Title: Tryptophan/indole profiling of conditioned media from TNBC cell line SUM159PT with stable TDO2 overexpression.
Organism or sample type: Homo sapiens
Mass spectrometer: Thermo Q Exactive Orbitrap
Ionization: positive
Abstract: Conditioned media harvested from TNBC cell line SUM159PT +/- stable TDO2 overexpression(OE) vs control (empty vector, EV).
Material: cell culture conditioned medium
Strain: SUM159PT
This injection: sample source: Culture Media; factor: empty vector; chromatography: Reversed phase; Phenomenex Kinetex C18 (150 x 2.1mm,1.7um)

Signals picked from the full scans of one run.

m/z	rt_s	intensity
142.097	262	2.1e4
197.103	262	1.9e4
113.960	262	6.7e4
125.972	262	2.1e4
89.504	263	2.8e4
91.524	263	2.6e4
90.008	263	1.1e5
127.075	263	4.1e4
101.011	263	3.2e4
103.131	263	3.1e4
234.170	263	2.5e4
137.964	263	2.4e4
331.915	263	2.4e4
137.096	263	2.3e4
138.066	263	2.1e4
111.080	263	2.1e4
123.080	263	2.0e4
129.959	263	2.0e4
89.940	263	1.8e4
98.509	264	1.0e5
101.509	264	6.1e4
132.065	264	2.2e4
259.894	264	2.1e4
124.041	264	3.6e4
160.972	264	2.7e4
113.969	264	2.6e4
116.082	264	1.8e4
110.017	265	8.2e4
123.117	265	2.2e4
118.065	265	1.6e4
183.101	266	2.2e4
91.542	266	3.3e4
213.184	266	2.1e4
187.126	266	1.9e4
113.107	267	2.5e4
360.904	267	2.2e4
201.972	267	2.0e4
112.519	267	5.4e4
118.967	267	4.4e4
127.075	267	4.1e4
238.129	267	3.2e4
181.993	267	2.8e4
97.065	267	2.5e4
125.060	267	2.1e4
191.993	267	2.0e4
90.091	267	2.0e4
112.520	268	6.3e4
124.041	268	3.6e4
140.011	268	2.6e4
226.974	268	2.1e4
195.123	268	1.9e4
115.964	269	3.6e5
149.940	269	1.6e5
142.962	269	8.0e4
113.960	269	7.9e4
113.968	269	7.0e4
183.985	269	5.2e4
193.930	269	4.2e4
182.978	269	3.6e4
234.947	269	3.6e4
132.978	269	3.5e4
158.968	269	2.9e4
173.001	269	2.7e4
141.964	269	2.5e4
132.048	269	2.5e4
267.901	269	2.4e4
295.896	269	2.3e4
99.515	269	2.1e4
108.517	269	1.3e5
189.979	269	2.2e4
205.086	269	2.0e4
174.976	269	4.2e4
115.964	270	3.0e5
122.547	270	4.4e5
90.948	270	4.0e4
123.049	270	3.9e4
160.965	270	3.4e4
202.029	270	3.1e4
138.980	270	2.6e4
142.991	270	2.4e4
158.968	270	2.4e4
165.091	270	2.2e4
183.982	270	2.1e4
166.943	270	1.8e4
142.097	271	2.3e4
146.081	271	1.9e4
86.006	271	1.8e4
163.940	272	4.7e4
113.107	272	2.7e4
160.969	272	2.6e4
112.087	272	1.9e4
125.961	272	5.0e4
127.075	272	4.3e4
181.951	272	1.7e4
177.980	273	2.5e4
295.896	273	2.4e4
107.085	273	1.9e4
114.021	273	1.7e4
136.022	274	2.0e4
155.070	274	2.0e4
225.987	274	1.7e4
187.964	274	1.7e4
122.071	274	1.6e4
99.092	274	1.6e4
90.008	275	5.7e4
139.963	276	1.9e5
113.960	276	6.1e4
118.942	276	5.4e4
161.970	276	4.9e4
228.232	276	2.5e4
91.058	276	2.0e4
77.001	276	2.0e4
125.972	276	2.0e4
201.972	276	1.8e4
183.985	276	3.7e4
104.034	276	2.0e4
85.040	276	1.8e4
119.957	276	1.6e4
81.014	276	1.7e4
289.966	276	1.6e4
108.958	277	4.1e4
141.953	277	2.6e4
107.085	277	1.9e4
199.133	277	1.8e4
157.974	278	8.0e4
228.986	278	2.0e4
129.952	278	1.8e4
149.966	278	1.6e4
159.102	278	1.4e4
209.153	279	2.1e4
173.078	279	2.1e4
122.547	279	4.1e5
139.050	279	1.2e5
90.008	279	7.2e4
142.959	279	7.1e4
131.533	279	6.6e4
160.972	279	3.9e4
136.953	279	3.2e4
83.063	279	3.0e4
135.992	279	2.5e4
125.002	279	2.3e4
328.915	279	2.3e4
212.003	279	2.3e4
294.862	279	2.1e4
90.091	279	2.1e4
185.023	279	2.0e4
103.039	279	1.9e4
158.968	279	1.8e4
126.989	279	1.8e4
211.940	279	1.6e4
127.075	279	5.0e4
181.993	279	2.2e4
115.964	280	2.5e5
175.119	280	2.3e4
193.122	280	1.8e4
268.103	280	1.8e4
182.993	280	3.3e4
92.070	280	1.4e4
110.025	281	3.8e4
86.506	281	2.0e4
137.964	281	1.8e4
121.101	281	1.6e4
118.032	281	1.5e4
139.050	281	9.4e4
269.211	281	1.8e4
182.993	282	3.3e4
181.014	282	2.7e4
199.996	282	2.4e4
227.011	282	2.2e4
174.957	282	2.2e4
249.970	282	2.1e4
226.975	282	1.9e4
113.969	282	1.9e4
145.929	282	1.6e4
163.965	283	1.8e4
205.086	284	2.0e4
137.964	284	1.9e4
138.980	284	1.5e4
139.050	284	9.3e4
116.524	284	2.1e4
287.888	284	1.9e4
165.091	284	1.6e4
111.023	284	1.6e4
116.053	284	1.5e4
187.133	284	1.4e4
183.985	285	2.7e4
88.968	285	1.7e4
110.017	285	3.3e4
114.558	285	2.1e4
143.034	285	1.6e4
113.960	285	4.3e4
226.954	285	1.8e4
169.960	285	1.6e4
136.022	285	1.5e4
78.999	285	1.5e4
173.001	285	1.4e4
71.060	285	1.4e4
141.066	285	1.3e4
113.096	286	1.7e4
225.987	286	1.6e4
